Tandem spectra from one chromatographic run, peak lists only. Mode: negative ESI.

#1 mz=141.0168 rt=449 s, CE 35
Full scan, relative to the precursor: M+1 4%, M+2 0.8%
#mz,Int.
59.0134,1.00
60.0168,0.96

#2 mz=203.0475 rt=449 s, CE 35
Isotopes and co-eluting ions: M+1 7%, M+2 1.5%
#mz,Int.
77.0542,1.00
102.0271,0.06
121.0439,0.62

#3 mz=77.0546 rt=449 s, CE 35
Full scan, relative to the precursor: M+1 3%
#mz,Int.
59.0134,0.67
77.0542,1.00

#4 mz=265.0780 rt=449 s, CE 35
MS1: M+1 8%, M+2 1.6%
#mz,Int.
77.0542,0.58
102.0271,0.05
121.0438,1.00

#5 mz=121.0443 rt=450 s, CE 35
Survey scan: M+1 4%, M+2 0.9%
#mz,Int.
77.0542,0.34
78.0575,1.00
103.0304,0.05

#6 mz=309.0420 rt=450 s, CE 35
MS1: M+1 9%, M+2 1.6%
#mz,Int.
77.0542,0.08
123.0026,0.05
141.0132,0.02
143.0257,1.00
240.0473,0.04
309.0410,0.08

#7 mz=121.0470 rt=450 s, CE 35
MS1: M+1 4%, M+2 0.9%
#mz,Int.
59.0135,0.03
61.0177,0.02
77.0542,1.00
102.0271,0.04
121.0439,0.10

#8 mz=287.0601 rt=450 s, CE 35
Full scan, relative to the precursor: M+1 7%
#mz,Int.
59.0134,0.05
77.0542,0.44
102.0270,0.04
121.0438,1.00
143.0257,0.04

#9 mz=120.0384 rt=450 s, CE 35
#mz,Int.
59.0134,1.00
60.0168,0.98
76.0479,0.05

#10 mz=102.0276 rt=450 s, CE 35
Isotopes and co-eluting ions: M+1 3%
#mz,Int.
41.9981,1.00
59.0134,0.06

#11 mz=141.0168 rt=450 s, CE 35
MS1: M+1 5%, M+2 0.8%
#mz,Int.
59.0134,1.00
60.0167,0.10
61.0177,1.00
71.0134,0.04

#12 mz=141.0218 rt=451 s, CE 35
#mz,Int.
59.0134,1.00

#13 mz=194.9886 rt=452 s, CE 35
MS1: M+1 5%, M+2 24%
#mz,Int.
59.0134,0.44
68.9953,1.00
101.0015,0.15
112.9850,0.27

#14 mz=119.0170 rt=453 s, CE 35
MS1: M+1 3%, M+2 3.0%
#mz,Int.
59.0134,1.00

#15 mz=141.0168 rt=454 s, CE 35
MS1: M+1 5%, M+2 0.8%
#mz,Int.
59.0134,1.00
60.0168,0.11
61.0177,0.94
71.0135,0.02

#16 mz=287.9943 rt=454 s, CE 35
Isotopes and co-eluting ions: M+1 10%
#mz,Int.
59.0134,1.00
124.1212,0.15
143.9514,0.03
203.9729,0.02
227.9731,0.02

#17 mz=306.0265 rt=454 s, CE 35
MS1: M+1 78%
#mz,Int.
59.0134,1.00
60.0168,0.31
141.0163,0.33
142.0196,0.36
143.0257,0.18

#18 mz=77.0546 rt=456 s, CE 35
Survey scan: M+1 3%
#mz,Int.
59.0134,1.00
77.0542,0.31

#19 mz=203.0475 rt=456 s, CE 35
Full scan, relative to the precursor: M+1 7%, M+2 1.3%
#mz,Int.
77.0542,1.00
102.0271,0.05
121.0438,0.64

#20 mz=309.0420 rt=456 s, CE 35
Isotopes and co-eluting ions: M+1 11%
#mz,Int.
77.0542,0.07
78.1083,0.02
123.0028,0.04
138.9529,0.03
143.0257,1.00
145.0302,0.06
151.9018,0.02
152.0840,0.05
179.9517,0.02
209.1537,0.03
220.2664,0.02
240.0476,0.05
305.9842,0.02
309.0407,0.08

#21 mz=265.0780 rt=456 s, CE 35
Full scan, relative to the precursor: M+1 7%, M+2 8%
#mz,Int.
59.0134,0.30
72.0197,0.05
77.0542,0.52
96.9595,0.16
102.0275,0.06
103.9522,0.05
118.1203,0.05
121.0439,1.00
132.1734,0.05
236.1696,0.05

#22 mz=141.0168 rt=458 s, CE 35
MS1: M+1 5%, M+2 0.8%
#mz,Int.
59.0134,1.00

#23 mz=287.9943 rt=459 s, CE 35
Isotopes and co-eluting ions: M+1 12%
#mz,Int.
59.0134,1.00
124.1213,0.12
143.9514,0.03

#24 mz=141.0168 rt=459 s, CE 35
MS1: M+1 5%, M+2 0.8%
#mz,Int.
59.0134,1.00
60.0168,0.98

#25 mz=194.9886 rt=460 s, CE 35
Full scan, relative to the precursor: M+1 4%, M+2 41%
#mz,Int.
59.0134,0.45
68.9953,1.00
101.0015,0.13
112.9850,0.27

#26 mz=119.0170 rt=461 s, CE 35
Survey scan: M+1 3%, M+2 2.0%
#mz,Int.
59.0134,1.00

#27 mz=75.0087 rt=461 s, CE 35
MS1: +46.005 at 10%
#mz,Int.
50.7277,0.26
54.2751,0.17
63.5643,0.15
66.2664,0.19
68.2570,0.18
68.3301,0.19
71.3153,0.18
72.1607,0.16
72.8403,0.18
75.0083,1.00

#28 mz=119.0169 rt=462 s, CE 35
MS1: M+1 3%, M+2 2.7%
#mz,Int.
59.0134,1.00
60.0168,0.12
61.0177,0.89
77.0542,0.26
78.9663,0.03
92.0263,0.02

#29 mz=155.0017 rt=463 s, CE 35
#mz,Int.
59.0134,1.00

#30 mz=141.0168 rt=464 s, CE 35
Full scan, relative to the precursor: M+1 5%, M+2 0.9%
#mz,Int.
59.0134,1.00

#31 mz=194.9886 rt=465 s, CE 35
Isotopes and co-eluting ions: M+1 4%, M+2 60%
#mz,Int.
59.0134,0.41
68.9953,1.00
101.0014,0.16
112.9850,0.26

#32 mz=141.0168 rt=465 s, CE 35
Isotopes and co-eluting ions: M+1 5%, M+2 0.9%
#mz,Int.
59.0134,1.00
60.0168,0.95

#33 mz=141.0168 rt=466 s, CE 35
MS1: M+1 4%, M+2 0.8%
#mz,Int.
41.0028,0.02
41.9982,0.02
44.9978,0.03
57.0342,0.02
59.0134,0.96
60.0168,0.12
61.0177,1.00
61.9881,0.02
71.0135,0.04
71.0497,0.02
85.0292,0.02

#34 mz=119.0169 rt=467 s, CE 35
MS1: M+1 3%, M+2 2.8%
#mz,Int.
59.0134,1.00

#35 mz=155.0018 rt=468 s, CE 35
#mz,Int.
59.0134,1.00

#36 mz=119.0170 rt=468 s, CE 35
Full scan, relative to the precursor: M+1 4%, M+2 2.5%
#mz,Int.
59.0134,1.00
60.0167,0.11
61.0176,0.97
77.0541,0.19
92.0262,0.03

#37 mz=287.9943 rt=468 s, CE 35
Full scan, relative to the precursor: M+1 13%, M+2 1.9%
#mz,Int.
59.0134,1.00
124.1214,0.04
125.9406,0.02
143.9515,0.02
227.9717,0.02

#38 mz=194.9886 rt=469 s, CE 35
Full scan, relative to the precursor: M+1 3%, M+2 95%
#mz,Int.
59.0134,0.40
68.9954,1.00
75.0085,0.02
101.0015,0.14
112.9850,0.27

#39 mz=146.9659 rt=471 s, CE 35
#mz,Int.
61.9879,1.00

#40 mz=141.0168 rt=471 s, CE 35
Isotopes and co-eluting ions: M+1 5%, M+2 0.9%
#mz,Int.
59.0134,1.00

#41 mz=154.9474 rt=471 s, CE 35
#mz,Int.
59.0134,1.00

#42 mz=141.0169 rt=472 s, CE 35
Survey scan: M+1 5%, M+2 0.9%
#mz,Int.
59.0134,1.00
60.0168,1.00
61.9880,0.02

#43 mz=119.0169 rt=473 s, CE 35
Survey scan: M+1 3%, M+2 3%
#mz,Int.
59.0134,1.00

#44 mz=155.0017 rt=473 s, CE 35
#mz,Int.
59.0134,1.00

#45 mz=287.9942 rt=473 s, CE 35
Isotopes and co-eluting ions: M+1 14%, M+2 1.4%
#mz,Int.
59.0134,1.00
143.9514,0.03

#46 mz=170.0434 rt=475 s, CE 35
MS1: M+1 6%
#mz,Int.
59.0134,0.14
88.0399,1.00

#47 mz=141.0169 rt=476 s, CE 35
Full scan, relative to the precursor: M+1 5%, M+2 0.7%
#mz,Int.
59.0134,1.00

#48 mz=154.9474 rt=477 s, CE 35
#mz,Int.
59.0134,1.00

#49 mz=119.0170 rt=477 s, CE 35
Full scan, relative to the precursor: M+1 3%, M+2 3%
#mz,Int.
59.0134,1.00
60.0168,0.11
61.0177,0.93
77.0542,0.86
78.9664,0.07
92.0263,0.02
102.0271,0.03

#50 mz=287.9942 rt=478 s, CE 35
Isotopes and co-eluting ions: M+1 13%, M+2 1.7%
#mz,Int.
59.0134,1.00
143.9513,0.03
203.9723,0.03

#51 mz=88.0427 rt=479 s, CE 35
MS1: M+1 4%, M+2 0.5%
#mz,Int.
42.0345,0.01
44.9978,0.01
71.0135,0.01
88.0399,1.00

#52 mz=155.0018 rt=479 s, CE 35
#mz,Int.
59.0134,1.00

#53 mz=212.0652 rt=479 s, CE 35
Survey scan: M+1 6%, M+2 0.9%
#mz,Int.
41.0141,0.03
88.0399,1.00
130.0503,0.04
130.0616,0.05

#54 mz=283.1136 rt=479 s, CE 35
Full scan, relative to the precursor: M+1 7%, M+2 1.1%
#mz,Int.
88.0399,1.00
112.0511,0.05
130.0616,0.12

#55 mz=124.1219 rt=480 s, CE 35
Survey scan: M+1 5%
#mz,Int.
41.9981,0.13
66.0345,0.10
79.9569,0.13
94.0293,0.11
124.1213,1.00

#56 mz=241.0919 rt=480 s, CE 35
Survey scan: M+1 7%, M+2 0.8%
#mz,Int.
88.0399,1.00
130.0616,0.06

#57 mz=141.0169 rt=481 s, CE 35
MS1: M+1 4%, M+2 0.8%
#mz,Int.
59.0134,1.00
60.0168,0.95

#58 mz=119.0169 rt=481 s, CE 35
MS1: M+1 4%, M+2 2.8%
#mz,Int.
59.0134,1.00

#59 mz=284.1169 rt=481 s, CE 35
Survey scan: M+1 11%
#mz,Int.
88.0399,1.00
89.0433,0.43
112.0511,0.04
113.0544,0.03
130.0615,0.10
131.0649,0.06

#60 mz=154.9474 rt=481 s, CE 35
#mz,Int.
59.0134,1.00
154.9467,0.02

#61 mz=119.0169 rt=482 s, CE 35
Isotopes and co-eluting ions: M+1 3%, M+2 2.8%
#mz,Int.
59.0134,1.00
60.0168,0.10
61.0177,0.92
77.0542,0.33

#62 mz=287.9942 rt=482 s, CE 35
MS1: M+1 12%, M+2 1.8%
#mz,Int.
59.0134,1.00
143.9514,0.04

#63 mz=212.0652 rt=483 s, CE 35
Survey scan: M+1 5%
#mz,Int.
41.0141,0.02
88.0399,1.00
108.0562,0.02
130.0504,0.04
130.0616,0.05

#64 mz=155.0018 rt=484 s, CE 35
#mz,Int.
59.0134,1.00

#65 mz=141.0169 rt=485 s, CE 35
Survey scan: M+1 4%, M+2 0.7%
#mz,Int.
59.0134,1.00

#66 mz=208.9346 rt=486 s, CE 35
#mz,Int.
41.9981,0.03
44.9978,0.09
59.0134,0.13
68.9954,1.00
102.9699,0.03
105.8857,0.04
112.9851,0.24
130.9776,0.03
133.8696,0.04

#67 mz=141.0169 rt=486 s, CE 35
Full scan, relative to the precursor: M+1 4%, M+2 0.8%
#mz,Int.
59.0134,1.00
60.0168,0.86
61.9879,0.02

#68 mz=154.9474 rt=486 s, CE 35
#mz,Int.
59.0134,1.00
154.9467,0.02

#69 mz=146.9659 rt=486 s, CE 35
#mz,Int.
59.0134,0.04
61.9879,1.00

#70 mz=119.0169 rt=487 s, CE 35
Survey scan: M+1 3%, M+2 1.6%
#mz,Int.
59.0134,1.00

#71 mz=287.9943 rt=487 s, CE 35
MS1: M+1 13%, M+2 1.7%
#mz,Int.
59.0134,1.00
143.9512,0.03
203.9723,0.03

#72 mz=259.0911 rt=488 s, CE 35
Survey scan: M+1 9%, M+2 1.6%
#mz,Int.
74.0243,0.80
118.0504,1.00

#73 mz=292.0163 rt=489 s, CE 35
#mz,Int.
74.0243,0.51
118.0504,1.00

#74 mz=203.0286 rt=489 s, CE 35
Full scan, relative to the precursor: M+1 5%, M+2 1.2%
#mz,Int.
61.9879,1.00
74.0243,0.09
118.0504,0.07

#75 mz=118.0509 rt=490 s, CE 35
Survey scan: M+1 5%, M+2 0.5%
#mz,Int.
59.0134,1.00

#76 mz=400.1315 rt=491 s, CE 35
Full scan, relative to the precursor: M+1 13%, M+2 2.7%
#mz,Int.
74.0244,0.19
118.0506,1.00
259.0908,0.33

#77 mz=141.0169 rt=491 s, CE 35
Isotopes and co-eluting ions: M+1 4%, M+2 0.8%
#mz,Int.
59.0134,1.00

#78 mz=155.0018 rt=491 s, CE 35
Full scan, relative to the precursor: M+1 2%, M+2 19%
#mz,Int.
59.0134,1.00

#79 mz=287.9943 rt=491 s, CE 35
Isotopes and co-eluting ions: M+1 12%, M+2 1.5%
#mz,Int.
59.0134,1.00
143.9514,0.03
203.9720,0.03

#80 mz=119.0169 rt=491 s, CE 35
#mz,Int.
59.0135,1.00

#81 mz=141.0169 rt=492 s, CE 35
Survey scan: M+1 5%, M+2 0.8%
#mz,Int.
59.0134,1.00
60.0168,0.94

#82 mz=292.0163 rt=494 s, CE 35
#mz,Int.
74.0243,0.53
118.0504,1.00

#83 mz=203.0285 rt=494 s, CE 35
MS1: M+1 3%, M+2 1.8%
#mz,Int.
59.0135,0.03
61.9879,1.00
74.0243,0.07
118.0504,0.03

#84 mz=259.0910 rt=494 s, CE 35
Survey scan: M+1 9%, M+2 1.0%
#mz,Int.
74.0243,0.67
118.0504,1.00

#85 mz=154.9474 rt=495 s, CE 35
#mz,Int.
59.0135,1.00
154.9468,0.02

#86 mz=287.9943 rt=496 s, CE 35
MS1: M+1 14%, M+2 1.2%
#mz,Int.
59.0134,1.00
143.9514,0.03
203.9721,0.04

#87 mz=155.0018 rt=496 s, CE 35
#mz,Int.
59.0134,1.00

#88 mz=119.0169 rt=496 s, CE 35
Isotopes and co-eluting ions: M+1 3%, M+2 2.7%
#mz,Int.
59.0134,1.00

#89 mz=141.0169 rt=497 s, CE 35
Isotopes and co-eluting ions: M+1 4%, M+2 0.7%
#mz,Int.
59.0134,1.00

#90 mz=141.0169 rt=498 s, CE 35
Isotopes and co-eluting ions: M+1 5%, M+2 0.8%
#mz,Int.
41.9981,0.04
59.0134,1.00
60.0168,0.90

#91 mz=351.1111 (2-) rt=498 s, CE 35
#mz,Int.
96.9596,0.06
126.0555,0.17
130.0504,0.14
195.1131,0.03
213.1236,0.32
236.0709,0.04
251.0817,0.04
257.1134,0.06
278.0687,0.09
279.0763,1.00
280.0797,0.12
351.1098,0.17
445.1068,0.23
446.1098,0.03

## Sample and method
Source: Homo sapiens
Mass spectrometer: Thermo Orbitrap Fusion Lumos Tribrid
Sample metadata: method: HILIC negative; clinical group: leukemia, short-term responder to CD19 CAR T therapy; material: bone marrow serum; treatment: CD19 CAR T cell therapy; time: day 28 after CAR T infusion; outcome: Short term responders
Title: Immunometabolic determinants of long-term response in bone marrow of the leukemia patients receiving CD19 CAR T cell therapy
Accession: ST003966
